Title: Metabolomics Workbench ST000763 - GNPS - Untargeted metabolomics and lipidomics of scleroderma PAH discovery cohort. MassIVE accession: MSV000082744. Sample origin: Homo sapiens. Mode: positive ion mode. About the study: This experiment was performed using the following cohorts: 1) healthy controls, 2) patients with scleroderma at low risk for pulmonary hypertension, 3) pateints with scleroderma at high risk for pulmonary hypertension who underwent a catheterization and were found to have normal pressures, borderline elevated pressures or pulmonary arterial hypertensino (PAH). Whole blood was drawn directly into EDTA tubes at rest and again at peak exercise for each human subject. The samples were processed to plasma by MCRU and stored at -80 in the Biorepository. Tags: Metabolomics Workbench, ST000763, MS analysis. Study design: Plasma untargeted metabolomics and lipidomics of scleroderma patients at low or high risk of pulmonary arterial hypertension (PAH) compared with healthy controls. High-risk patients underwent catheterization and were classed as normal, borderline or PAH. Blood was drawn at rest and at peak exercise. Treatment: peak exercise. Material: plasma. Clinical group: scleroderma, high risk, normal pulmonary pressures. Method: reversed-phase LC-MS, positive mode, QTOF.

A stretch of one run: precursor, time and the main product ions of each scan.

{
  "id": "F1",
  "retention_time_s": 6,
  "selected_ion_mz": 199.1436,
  "masses": [57.9338, 97.9881, 98.9716, 115.0477, 116.9426, 129.0958, 138.9634, 139.9957, 156.0682, 157.0890, 157.9673, 158.0040, 180.9674, 181.0175],
  "heights": [72, 78, 999, 91, 148, 68, 78, 277, 58, 445, 682, 425, 113, 86]
}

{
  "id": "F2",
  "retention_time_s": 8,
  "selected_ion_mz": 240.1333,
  "masses": [84.0791, 85.0370, 127.0810, 139.0810, 149.0170, 153.0952, 158.0073, 180.9707, 181.0894, 195.1133, 198.0795, 198.1153, 222.1499, 223.1048],
  "heights": [77, 469, 999, 65, 85, 78, 56, 157, 82, 67, 85, 145, 55, 72]
}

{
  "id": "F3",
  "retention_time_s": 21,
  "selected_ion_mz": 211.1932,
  "masses": [88.1094, 112.8914, 127.0563, 149.0519, 169.0954],
  "heights": [999, 279, 35, 31, 32]
}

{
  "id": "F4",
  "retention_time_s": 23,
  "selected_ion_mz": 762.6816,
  "masses": [268.8303, 270.8305, 292.8770, 294.8727, 310.8470, 484.7377, 501.0276, 566.7491, 583.0334, 606.7448, 662.7144, 664.6935, 664.7354, 762.6887],
  "heights": [203, 235, 299, 219, 173, 150, 261, 208, 234, 194, 140, 177, 218, 999]
}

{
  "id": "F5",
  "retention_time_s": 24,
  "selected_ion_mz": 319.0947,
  "masses": [136.9404, 138.9387, 218.9437, 220.9412, 236.9147, 319.0946],
  "heights": [189, 330, 79, 182, 93, 999]
}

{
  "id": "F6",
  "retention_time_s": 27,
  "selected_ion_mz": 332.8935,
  "masses": [136.9405, 234.9184, 251.0408, 251.1070, 332.8954],
  "heights": [999, 998, 33, 65, 377]
}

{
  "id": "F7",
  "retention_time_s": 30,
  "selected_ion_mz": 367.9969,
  "masses": [88.1152, 164.9592, 195.1219, 221.0013, 234.0204, 236.0388, 264.9869, 278.0056, 315.2313, 321.9992, 324.0033, 333.2441, 351.2327, 368.0023],
  "heights": [76, 42, 29, 23, 25, 40, 62, 157, 45, 61, 76, 34, 101, 999]
}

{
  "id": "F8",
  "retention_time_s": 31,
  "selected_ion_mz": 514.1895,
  "masses": [83.0873, 100.1138, 119.0864, 135.0805, 207.0642, 275.1281, 281.1394, 285.1121, 303.1236, 321.1336, 415.2134, 454.1576, 512.6832, 514.1892],
  "heights": [91, 978, 489, 113, 606, 175, 79, 53, 999, 544, 941, 34, 33, 392]
}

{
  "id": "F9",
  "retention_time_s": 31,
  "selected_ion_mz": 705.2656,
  "masses": [415.2161, 416.2162, 425.1382, 426.1375, 427.1406, 437.2001, 438.2003, 453.1660, 454.1731, 455.1729, 645.1890, 667.1900],
  "heights": [33, 39, 553, 35, 68, 62, 31, 999, 117, 164, 56, 42]
}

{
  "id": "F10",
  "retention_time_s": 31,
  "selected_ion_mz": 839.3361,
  "masses": [425.1371, 453.1676, 839.3395],
  "heights": [456, 999, 119]
}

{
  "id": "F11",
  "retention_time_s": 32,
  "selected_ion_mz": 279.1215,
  "masses": [98.9766, 136.9786, 149.0236, 158.9962, 159.0340, 171.0336, 173.0503, 177.0456, 201.0466, 205.0892, 219.0195, 219.0558, 219.0925, 262.1500],
  "heights": [962, 34, 530, 686, 483, 55, 130, 51, 999, 89, 110, 159, 119, 33]
}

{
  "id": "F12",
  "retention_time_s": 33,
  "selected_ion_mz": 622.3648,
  "masses": [119.0872, 208.1353, 208.1651, 208.1749, 219.1736, 387.1704, 404.2057, 410.1517, 415.2127, 432.2451, 437.1989, 438.1802, 453.1613, 454.1647],
  "heights": [66, 107, 114, 88, 999, 154, 122, 71, 268, 182, 336, 147, 214, 187]
}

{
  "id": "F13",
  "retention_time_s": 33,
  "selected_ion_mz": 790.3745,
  "masses": [105.0701, 121.0668, 267.1212, 281.1039, 346.0241, 376.2356, 387.1797, 404.2074, 415.2176, 432.2312, 437.1931, 453.1661, 454.1649, 456.1622],
  "heights": [50, 38, 85, 67, 34, 66, 999, 685, 66, 32, 58, 160, 81, 36]
}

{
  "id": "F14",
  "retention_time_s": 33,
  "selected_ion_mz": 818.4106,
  "masses": [119.0863, 281.1379, 387.1797, 404.2067, 415.2110, 432.2376, 818.4067],
  "heights": [108, 62, 290, 160, 999, 510, 259]
}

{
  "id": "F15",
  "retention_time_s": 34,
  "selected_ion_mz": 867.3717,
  "masses": [453.1647, 454.8810, 867.3641],
  "heights": [999, 153, 127]
}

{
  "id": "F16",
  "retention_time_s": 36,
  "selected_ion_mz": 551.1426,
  "masses": [453.1659, 551.1411],
  "heights": [999, 108]
}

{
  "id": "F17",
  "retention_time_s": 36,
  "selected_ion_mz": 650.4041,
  "masses": [86.0976, 119.0850, 219.1740, 235.1793, 236.1396, 236.1828, 387.1852, 415.2098, 432.2386, 437.1972, 453.1666, 454.1672, 650.4012],
  "heights": [25, 81, 469, 814, 34, 486, 25, 383, 156, 79, 73, 152, 999]
}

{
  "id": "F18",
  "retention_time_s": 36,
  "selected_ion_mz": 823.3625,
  "masses": [409.1594, 437.1920, 453.1683, 823.3604],
  "heights": [212, 999, 66, 375]
}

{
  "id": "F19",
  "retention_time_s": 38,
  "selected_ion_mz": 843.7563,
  "masses": [119.0860, 415.2313, 429.2928, 429.3064, 437.1810, 453.1650, 453.1883, 455.1694, 456.1596],
  "heights": [31, 86, 87, 58, 39, 999, 304, 225, 329]
}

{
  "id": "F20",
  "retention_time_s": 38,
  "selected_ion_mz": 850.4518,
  "masses": [119.0859, 120.0898, 282.1440, 415.2102, 416.2155, 417.2183, 418.2185, 419.2219, 432.2393, 433.2403, 434.2430, 435.2466, 436.2481, 850.4498],
  "heights": [100, 65, 47, 230, 597, 720, 536, 187, 121, 321, 428, 320, 137, 999]
}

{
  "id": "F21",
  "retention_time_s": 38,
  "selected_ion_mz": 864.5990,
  "masses": [119.0857, 297.1328, 415.2119, 416.2146, 417.2168, 432.2348, 433.2412, 434.2402, 449.2331, 449.2615, 450.2477, 453.1695, 454.1838, 864.6011],
  "heights": [141, 147, 999, 516, 301, 581, 451, 203, 266, 134, 155, 213, 137, 356]
}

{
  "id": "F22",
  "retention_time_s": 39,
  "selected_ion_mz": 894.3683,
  "masses": [415.2079, 432.2310, 432.2512, 453.1635, 454.1692, 456.1801, 479.1318, 479.1640, 479.3193, 480.1658, 480.2480, 480.3052, 480.3436, 894.3650],
  "heights": [392, 95, 84, 921, 941, 48, 41, 839, 50, 999, 41, 66, 149, 576]
}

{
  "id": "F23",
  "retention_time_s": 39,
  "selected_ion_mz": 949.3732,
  "masses": [453.1679, 475.1455, 535.1653, 867.3719, 889.3454, 949.3702],
  "heights": [999, 47, 392, 65, 167, 230]
}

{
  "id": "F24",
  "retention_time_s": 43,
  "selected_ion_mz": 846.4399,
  "masses": [119.0866, 135.0815, 281.1391, 295.1185, 397.2015, 415.2103, 432.2368, 846.4373],
  "heights": [111, 44, 108, 32, 35, 999, 333, 126]
}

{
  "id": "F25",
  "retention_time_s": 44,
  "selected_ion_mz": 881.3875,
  "masses": [453.1657, 467.1819, 881.3820],
  "heights": [417, 999, 242]
}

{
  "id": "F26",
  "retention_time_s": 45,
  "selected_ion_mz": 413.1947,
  "masses": [105.0705, 111.0435, 119.0881, 129.0551, 133.0652, 135.0798, 173.0968, 261.1088, 263.1272, 279.1213, 395.1807, 396.3037, 413.1961],
  "heights": [41, 36, 81, 92, 878, 35, 32, 59, 197, 612, 116, 100, 999]
}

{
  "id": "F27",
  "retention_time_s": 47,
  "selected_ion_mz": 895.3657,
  "masses": [437.1944, 453.1654, 467.1869, 481.1615, 481.3506, 895.3683],
  "heights": [38, 163, 32, 999, 31, 134]
}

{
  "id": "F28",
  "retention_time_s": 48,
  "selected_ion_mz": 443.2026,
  "masses": [59.0652, 117.0689, 119.0861, 129.0585, 135.0851, 147.1185, 264.1312, 389.3369, 398.2085, 407.3497, 408.3208, 425.3508, 425.3613, 426.2805],
  "heights": [155, 81, 999, 66, 162, 300, 121, 459, 227, 184, 218, 154, 102, 128]
}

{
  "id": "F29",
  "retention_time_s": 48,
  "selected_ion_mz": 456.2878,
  "masses": [59.0637, 88.1135, 133.0860, 291.2271, 327.1968, 375.3211, 385.3061, 397.1914, 403.3198, 421.3311, 439.3367, 454.7275, 456.2843],
  "heights": [58, 571, 45, 25, 46, 87, 96, 27, 232, 235, 337, 32, 999]
}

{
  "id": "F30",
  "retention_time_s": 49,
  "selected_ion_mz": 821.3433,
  "masses": [407.1345, 407.1819, 437.1927, 453.1667],
  "heights": [82, 411, 560, 999]
}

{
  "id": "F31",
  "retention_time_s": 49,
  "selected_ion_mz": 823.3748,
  "masses": [407.1788, 408.1825, 409.1696, 437.1925, 438.1940, 439.1981, 453.1655, 454.1686, 455.1653, 823.3718],
  "heights": [36, 59, 350, 999, 73, 48, 166, 97, 224, 658]
}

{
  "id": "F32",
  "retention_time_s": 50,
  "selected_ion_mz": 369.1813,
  "masses": [83.0512, 133.0671, 173.0978, 175.0178, 227.0487, 257.0580, 313.1202, 352.2797, 369.1844],
  "heights": [88, 56, 84, 63, 42, 145, 999, 30, 732]
}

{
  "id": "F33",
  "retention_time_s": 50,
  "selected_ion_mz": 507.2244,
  "masses": [111.0914, 175.0155, 231.0772, 317.2375, 331.1346, 339.0375, 339.2617, 377.0868, 387.1946, 395.1014, 451.1668, 471.3389, 472.3455, 507.2299],
  "heights": [87, 42, 43, 67, 131, 41, 34, 104, 95, 239, 999, 57, 65, 218]
}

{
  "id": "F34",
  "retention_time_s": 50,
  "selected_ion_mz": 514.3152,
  "masses": [83.0869, 100.1140, 119.0867, 135.0813, 207.0654, 281.1378, 303.1232, 321.1337, 371.2297, 415.2117, 454.1605, 497.3676, 514.3163],
  "heights": [24, 305, 116, 29, 19, 27, 33, 22, 21, 267, 36, 25, 999]
}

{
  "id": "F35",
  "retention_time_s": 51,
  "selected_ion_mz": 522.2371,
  "masses": [260.9942, 337.0240, 393.0868, 449.1491, 505.2168, 522.2421],
  "heights": [38, 105, 422, 999, 122, 204]
}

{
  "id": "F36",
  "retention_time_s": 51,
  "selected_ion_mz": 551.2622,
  "masses": [59.0641, 136.9409, 453.1676, 491.1260, 516.3838, 534.3737, 551.2664],
  "heights": [37, 68, 999, 629, 33, 45, 839]
}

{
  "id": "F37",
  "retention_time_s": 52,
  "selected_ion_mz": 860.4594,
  "masses": [119.0868, 133.1038, 415.2099, 429.2245, 432.2391, 439.2431, 446.2504, 453.1714, 454.1728, 800.1539, 860.4568],
  "heights": [92, 39, 281, 999, 60, 37, 531, 79, 106, 31, 500]
}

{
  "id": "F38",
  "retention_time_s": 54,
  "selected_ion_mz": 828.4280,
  "masses": [119.0861, 247.1282, 263.1273, 397.2012, 414.2265, 415.2109, 432.2387, 437.1871, 460.2715, 828.4301],
  "heights": [136, 31, 156, 821, 999, 372, 224, 32, 50, 405]
}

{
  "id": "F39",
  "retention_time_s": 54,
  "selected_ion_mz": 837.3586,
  "masses": [423.1563, 437.1938, 453.1674, 495.2132, 837.3550],
  "heights": [763, 37, 999, 68, 299]
}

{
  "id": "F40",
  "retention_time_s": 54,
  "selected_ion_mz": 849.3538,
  "masses": [435.1578, 437.1889, 453.1675],
  "heights": [999, 178, 252]
}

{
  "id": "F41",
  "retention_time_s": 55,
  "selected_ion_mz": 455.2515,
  "masses": [59.0635, 119.0856, 420.3244, 438.2390, 438.3596, 455.2530],
  "heights": [312, 17, 12, 40, 12, 999]
}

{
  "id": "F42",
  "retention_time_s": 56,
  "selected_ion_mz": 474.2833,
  "masses": [111.0447, 119.0864, 133.0652, 135.0806, 161.1327, 177.1275, 261.1127, 263.1283, 305.1753, 397.2006, 415.2113, 439.2486, 457.2587, 474.2804],
  "heights": [99, 999, 107, 169, 228, 76, 507, 693, 75, 167, 71, 916, 549, 799]
}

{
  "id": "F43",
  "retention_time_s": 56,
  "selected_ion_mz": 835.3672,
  "masses": [407.1832, 419.1867, 420.1879, 421.1418, 421.1997, 423.1516, 435.1595, 437.1930, 438.1982, 451.2164, 453.1654],
  "heights": [53, 56, 78, 60, 906, 63, 36, 999, 32, 31, 162]
}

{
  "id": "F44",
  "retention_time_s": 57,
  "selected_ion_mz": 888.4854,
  "masses": [119.0858, 261.1116, 263.1282, 305.1703, 319.1565, 397.1923, 397.2072, 415.2112, 432.2359, 439.2494, 456.2792, 457.2621, 474.2841, 888.4865],
  "heights": [197, 297, 323, 37, 37, 46, 85, 295, 166, 867, 45, 128, 999, 920]
}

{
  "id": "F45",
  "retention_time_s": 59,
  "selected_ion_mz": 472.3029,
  "masses": [88.1133, 133.0663, 303.1578, 321.1764, 391.3506, 419.3295, 419.3521, 427.2044, 437.2314, 437.3459, 437.3643, 454.3390, 455.3584, 472.3059],
  "heights": [569, 34, 73, 41, 67, 31, 53, 72, 47, 39, 42, 32, 98, 999]
}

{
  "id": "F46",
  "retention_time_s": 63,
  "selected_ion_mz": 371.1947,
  "masses": [59.0629, 119.0875, 129.0533, 133.0660, 145.1028, 157.1030, 159.1159, 185.1331, 203.1406, 221.1508, 268.2601, 284.1588, 311.1839, 371.1973],
  "heights": [999, 57, 62, 35, 64, 109, 50, 101, 46, 64, 169, 44, 35, 707]
}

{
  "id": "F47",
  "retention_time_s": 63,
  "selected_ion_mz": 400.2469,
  "masses": [88.1134, 119.0855, 133.0650, 159.1161, 187.1111, 233.1163, 249.1113, 337.1780, 383.1844, 400.2458],
  "heights": [999, 49, 380, 63, 140, 456, 30, 57, 115, 335]
}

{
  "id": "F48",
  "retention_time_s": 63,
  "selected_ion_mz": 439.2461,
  "masses": [111.0439, 119.0857, 133.0642, 261.1115, 263.1322, 305.1739, 319.1544, 338.1989, 386.3166, 421.3358, 439.2441],
  "heights": [59, 999, 109, 536, 51, 104, 32, 40, 51, 30, 880]
}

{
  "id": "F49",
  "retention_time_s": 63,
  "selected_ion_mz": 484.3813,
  "masses": [88.1134, 89.0600, 133.0855, 177.1142, 327.2010, 389.3393, 395.3311, 403.3563, 413.3417, 421.3662, 431.3498, 449.3642, 467.3693, 484.3853],
  "heights": [780, 47, 72, 44, 205, 94, 68, 409, 269, 76, 551, 331, 999, 883]
}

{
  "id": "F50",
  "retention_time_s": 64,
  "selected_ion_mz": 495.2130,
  "masses": [86.0979, 104.1076, 105.1115, 124.9976, 184.0713, 185.0773, 312.2622, 413.2598, 435.1570, 437.1988, 459.3810, 460.3600, 477.3149, 495.2135],
  "heights": [9, 24, 8, 9, 136, 44, 9, 10, 49, 6, 12, 8, 35, 999]
}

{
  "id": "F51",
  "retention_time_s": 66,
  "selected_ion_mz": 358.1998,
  "masses": [88.1125, 119.0847, 152.0637, 173.1311, 191.1408, 256.9619, 297.9887, 309.2083, 313.1459, 323.2639, 341.0930, 341.1729, 341.2531, 358.1985],
  "heights": [66, 64, 64, 237, 87, 217, 63, 83, 112, 60, 999, 140, 53, 499]
}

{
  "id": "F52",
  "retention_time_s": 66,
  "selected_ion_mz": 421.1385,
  "masses": [143.1172, 143.1527, 153.0745, 256.9669, 257.0000, 287.1552, 338.1612, 338.9649, 361.0125, 361.1503, 385.2976, 403.3183, 404.1746, 421.1439],
  "heights": [48, 47, 32, 28, 28, 51, 48, 40, 33, 119, 25, 113, 26, 999]
}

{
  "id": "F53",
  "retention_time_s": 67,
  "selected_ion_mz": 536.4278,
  "masses": [105.0711, 223.1692, 277.2185, 279.1237, 337.0219, 393.0884, 399.1800, 405.3009, 449.1526, 465.3755, 483.3844, 501.3934, 519.2280, 519.3997],
  "heights": [104, 141, 128, 82, 81, 156, 75, 173, 208, 202, 170, 999, 673, 276]
}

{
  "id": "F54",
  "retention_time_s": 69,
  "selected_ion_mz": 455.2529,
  "masses": [59.0634, 119.0850, 391.3635, 401.3382, 402.2957, 419.3471, 437.3674, 455.2506],
  "heights": [469, 32, 18, 29, 27, 38, 29, 999]
}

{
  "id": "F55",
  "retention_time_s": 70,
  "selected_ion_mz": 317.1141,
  "masses": [71.0847, 96.0866, 98.9781, 196.9210, 196.9479, 236.2394, 246.2310, 256.9658, 257.1458, 264.2388, 282.2490, 300.1887, 300.2568, 317.1152],
  "heights": [16, 12, 12, 22, 34, 24, 48, 77, 13, 54, 175, 11, 109, 999]
}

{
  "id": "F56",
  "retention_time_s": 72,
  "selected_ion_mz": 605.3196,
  "masses": [59.0635, 177.1269, 178.1285, 191.1539, 207.0972, 263.1555, 263.1716, 264.1701, 475.2386, 476.2418, 543.2763, 573.3463, 587.4417, 605.3212],
  "heights": [48, 33, 14, 19, 26, 20, 23, 40, 18, 17, 19, 24, 17, 999]
}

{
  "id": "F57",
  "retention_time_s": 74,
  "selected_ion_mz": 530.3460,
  "masses": [88.1133, 203.1787, 263.2377, 279.2352, 281.2482, 297.2512, 299.2544, 317.2685, 389.2701, 415.2110, 470.1775, 495.4039, 513.4213, 530.3446],
  "heights": [340, 19, 30, 12, 117, 11, 24, 57, 75, 16, 11, 24, 43, 999]
}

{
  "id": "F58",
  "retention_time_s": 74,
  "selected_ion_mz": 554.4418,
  "masses": [223.1688, 279.2354, 343.2660, 387.2816, 389.3438, 391.3556, 403.3391, 407.2899, 413.2664, 465.3722, 483.3686, 501.3956, 519.3990, 537.4119],
  "heights": [58, 70, 67, 54, 86, 76, 58, 87, 355, 120, 78, 480, 999, 828]
}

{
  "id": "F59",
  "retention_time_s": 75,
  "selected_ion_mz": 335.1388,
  "masses": [59.0662, 107.0872, 121.1096, 149.0225, 161.0525, 205.0896, 210.0838, 256.9620, 317.2522, 335.1347],
  "heights": [8, 5, 23, 116, 7, 7, 23, 63, 56, 999]
}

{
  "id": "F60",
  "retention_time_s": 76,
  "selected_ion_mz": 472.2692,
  "masses": [119.0858, 133.0633, 263.1297, 377.3412, 391.3537, 395.3534, 401.3420, 419.3495, 437.3701, 455.2405, 455.3699, 472.2693],
  "heights": [325, 33, 61, 65, 100, 144, 94, 130, 33, 999, 187, 228]
}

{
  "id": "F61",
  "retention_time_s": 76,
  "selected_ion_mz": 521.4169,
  "masses": [86.0973, 104.1078, 105.1109, 125.0001, 184.0734, 185.0763, 338.2771, 503.3322, 519.6870],
  "heights": [31, 181, 51, 54, 999, 290, 31, 500, 35]
}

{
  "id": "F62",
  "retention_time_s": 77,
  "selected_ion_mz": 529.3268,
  "masses": [59.0631, 115.0838, 133.0897, 388.3015, 409.1458, 430.3792, 436.7854, 469.1355, 469.1643, 476.3814, 494.3750, 494.4001, 512.4045, 529.3290],
  "heights": [54, 13, 31, 29, 51, 14, 31, 18, 59, 55, 29, 27, 83, 999]
}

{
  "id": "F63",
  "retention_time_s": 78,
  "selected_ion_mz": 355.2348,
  "masses": [59.0636, 83.0854, 88.1142, 119.0792, 133.0666, 145.0983, 221.1236, 268.2732, 299.1519, 313.2253, 319.2623, 337.2820, 338.1857, 355.2397],
  "heights": [959, 61, 206, 58, 158, 64, 350, 65, 265, 94, 95, 147, 98, 999]
}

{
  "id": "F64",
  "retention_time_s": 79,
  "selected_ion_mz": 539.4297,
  "masses": [223.1661, 379.2840, 391.3518, 405.3817, 455.1914, 467.3825, 485.3944, 486.4010, 502.3201, 503.4060, 504.4106, 521.4175, 522.4334, 539.4272],
  "heights": [83, 168, 158, 93, 111, 114, 85, 125, 86, 466, 313, 999, 86, 672]
}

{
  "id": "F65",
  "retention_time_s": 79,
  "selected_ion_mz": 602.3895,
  "masses": [104.1089, 184.0714, 526.3218, 542.3246, 544.3364, 602.3917],
  "heights": [42, 93, 49, 52, 999, 204]
}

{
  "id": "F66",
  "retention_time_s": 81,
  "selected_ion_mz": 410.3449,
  "masses": [89.0615, 133.0849, 177.1140, 239.1492, 291.2321, 297.2611, 331.2692, 333.2809, 339.2705, 347.2975, 357.2792, 375.2849, 393.3184, 410.3498],
  "heights": [123, 161, 51, 735, 95, 78, 66, 135, 91, 129, 501, 361, 708, 999]
}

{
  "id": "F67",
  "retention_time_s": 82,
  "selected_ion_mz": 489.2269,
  "masses": [59.0633, 105.0707, 119.0868, 133.0654, 250.1210, 415.2106, 416.1831, 416.2187, 418.3627, 429.1509, 431.1788, 471.3388, 472.2767, 489.2304],
  "heights": [280, 35, 45, 31, 35, 35, 24, 56, 30, 28, 68, 22, 88, 999]
}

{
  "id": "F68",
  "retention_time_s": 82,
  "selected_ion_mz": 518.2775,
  "masses": [88.1141, 146.9821, 313.2739, 459.2477],
  "heights": [73, 267, 392, 999]
}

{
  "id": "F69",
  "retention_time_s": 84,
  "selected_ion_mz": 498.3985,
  "masses": [86.0971, 89.0610, 124.9995, 133.0847, 184.0724, 185.0777, 186.0776, 327.2027, 445.3734, 463.3834, 480.3438, 481.3710, 498.3978],
  "heights": [31, 47, 35, 74, 999, 424, 354, 169, 55, 60, 111, 285, 774]
}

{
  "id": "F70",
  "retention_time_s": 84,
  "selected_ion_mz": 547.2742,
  "masses": [59.0626, 104.1078, 119.0879, 124.9990, 184.0734, 185.0761, 292.2385, 336.2673, 529.2518, 529.3496, 529.4091, 530.3776, 545.6072, 547.2778],
  "heights": [47, 100, 67, 45, 999, 238, 39, 34, 38, 293, 34, 133, 56, 569]
}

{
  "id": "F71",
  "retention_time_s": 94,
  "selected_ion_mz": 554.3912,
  "masses": [184.0733, 478.3284, 496.3390, 554.3916],
  "heights": [124, 82, 999, 134]
}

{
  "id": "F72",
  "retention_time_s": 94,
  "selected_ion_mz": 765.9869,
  "masses": [459.2474, 518.3199, 765.9841],
  "heights": [235, 999, 279]
}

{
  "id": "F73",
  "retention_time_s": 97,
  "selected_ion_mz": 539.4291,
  "masses": [343.2661, 379.2819, 391.3550, 457.4032, 467.3877, 485.3985, 486.4038, 503.4094, 504.4140, 521.4188, 522.4240, 539.4318],
  "heights": [42, 50, 100, 30, 67, 82, 42, 363, 134, 999, 87, 361]
}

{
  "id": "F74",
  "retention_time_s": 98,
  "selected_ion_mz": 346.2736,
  "masses": [98.9856, 174.9913, 176.9906, 212.0408, 214.0513, 250.9982, 252.9973, 258.0328, 284.0193, 302.0290, 329.0066, 329.1992, 329.2499, 346.2743],
  "heights": [190, 101, 70, 28, 51, 60, 120, 37, 72, 100, 371, 34, 28, 999]
}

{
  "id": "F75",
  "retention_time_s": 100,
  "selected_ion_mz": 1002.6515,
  "masses": [492.3378, 496.3397, 518.3227, 520.3479, 522.3546, 532.3480, 533.3311, 533.3533, 534.2956, 536.2871, 544.3356, 616.1646, 616.1827, 1002.6376],
  "heights": [33, 50, 217, 37, 60, 21, 32, 25, 504, 22, 78, 45, 31, 999]
}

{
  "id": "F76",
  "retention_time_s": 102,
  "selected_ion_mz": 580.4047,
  "masses": [184.0733, 504.3436, 522.3538, 580.4037],
  "heights": [111, 55, 999, 242]
}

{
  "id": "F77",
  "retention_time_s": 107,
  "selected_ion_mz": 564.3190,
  "masses": [88.1133, 100.1140, 119.0868, 235.1457, 247.1651, 279.1261, 331.1461, 339.2486, 340.2534, 413.1944, 529.4181, 547.2664, 547.4223, 564.3157],
  "heights": [183, 56, 69, 132, 87, 46, 107, 693, 954, 195, 113, 361, 53, 999]
}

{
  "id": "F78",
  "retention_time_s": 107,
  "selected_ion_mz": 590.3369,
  "masses": [100.1134, 165.0356, 183.0423, 229.0022, 339.2523, 379.1119, 435.1680, 473.2647, 491.2307, 510.4335, 532.3335, 590.3368],
  "heights": [50, 33, 73, 226, 35, 64, 999, 52, 389, 46, 36, 787]
}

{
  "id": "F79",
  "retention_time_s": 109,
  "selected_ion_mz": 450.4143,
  "masses": [59.0640, 88.1135, 227.1312, 305.2783, 377.0815, 383.0679, 415.3048, 415.3267, 432.3575, 432.3786, 433.1553, 433.3250, 450.4101],
  "heights": [40, 651, 21, 25, 48, 21, 36, 40, 87, 66, 423, 52, 999]
}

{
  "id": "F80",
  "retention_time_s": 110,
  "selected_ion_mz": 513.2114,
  "masses": [250.9846, 457.1512, 513.2142],
  "heights": [40, 999, 410]
}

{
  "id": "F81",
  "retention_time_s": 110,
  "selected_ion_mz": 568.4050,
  "masses": [184.0735, 492.3436, 510.3548, 568.4066],
  "heights": [125, 58, 999, 178]
}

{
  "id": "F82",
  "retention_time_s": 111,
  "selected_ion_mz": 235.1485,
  "masses": [179.1045, 190.0728, 203.0854, 205.0992, 219.1192, 220.1250],
  "heights": [93, 75, 44, 338, 76, 999]
}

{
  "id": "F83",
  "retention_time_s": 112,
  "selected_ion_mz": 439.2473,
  "masses": [133.0641, 135.0803, 159.1164, 207.1000, 263.1284, 319.1941, 379.2162, 439.2470],
  "heights": [38, 65, 31, 60, 54, 999, 158, 632]
}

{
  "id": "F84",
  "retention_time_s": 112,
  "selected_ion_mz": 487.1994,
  "masses": [189.1495, 219.0533, 235.1503, 353.1266, 416.3551, 427.2856, 428.2987, 434.3698, 469.3857, 470.2525, 470.3890, 487.1993],
  "heights": [7, 110, 6, 68, 16, 6, 16, 6, 6, 6, 13, 999]
}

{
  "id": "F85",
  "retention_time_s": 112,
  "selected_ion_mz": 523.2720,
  "masses": [59.0633, 104.1082, 105.1105, 125.0014, 184.0730, 185.0772, 359.1820, 469.3997, 505.3459, 505.4206, 523.2703],
  "heights": [217, 163, 49, 35, 810, 206, 79, 44, 387, 157, 999]
}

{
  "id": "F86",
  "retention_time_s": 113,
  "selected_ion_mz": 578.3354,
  "masses": [88.1137, 229.0016, 298.2739, 393.0830, 435.1722, 449.1588, 457.1896, 491.2395, 561.2664, 578.3350],
  "heights": [246, 14, 29, 13, 55, 12, 8, 19, 10, 999]
}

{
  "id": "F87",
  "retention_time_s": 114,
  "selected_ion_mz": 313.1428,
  "masses": [65.0401, 69.0702, 91.0563, 128.0427, 149.0223, 205.0855, 220.1261, 235.1482, 239.0676, 313.1446],
  "heights": [39, 32, 938, 51, 999, 468, 249, 292, 66, 580]
}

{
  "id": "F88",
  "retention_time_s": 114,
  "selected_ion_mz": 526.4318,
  "masses": [89.0612, 133.0862, 177.1120, 221.1383, 239.1487, 283.1743, 327.2006, 509.4036, 526.4286],
  "heights": [109, 242, 120, 38, 31, 43, 811, 207, 999]
}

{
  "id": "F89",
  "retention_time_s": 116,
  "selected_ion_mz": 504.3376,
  "masses": [104.1080, 313.1184, 314.1177, 445.2686, 448.1945, 487.1974, 504.3393],
  "heights": [17, 13, 13, 310, 51, 9, 999]
}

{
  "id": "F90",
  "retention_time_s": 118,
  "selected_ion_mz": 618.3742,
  "masses": [88.1138, 474.2726, 531.2735, 533.3392, 618.3760],
  "heights": [209, 9, 24, 39, 999]
}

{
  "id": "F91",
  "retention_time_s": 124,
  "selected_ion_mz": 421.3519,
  "masses": [89.0614, 129.0169, 133.0853, 139.0072, 185.0819, 195.1192, 239.1478, 320.1969, 326.0363, 330.1459, 385.3218, 403.3280, 403.3587, 404.2350],
  "heights": [159, 120, 265, 63, 58, 90, 999, 115, 116, 78, 63, 65, 245, 256]
}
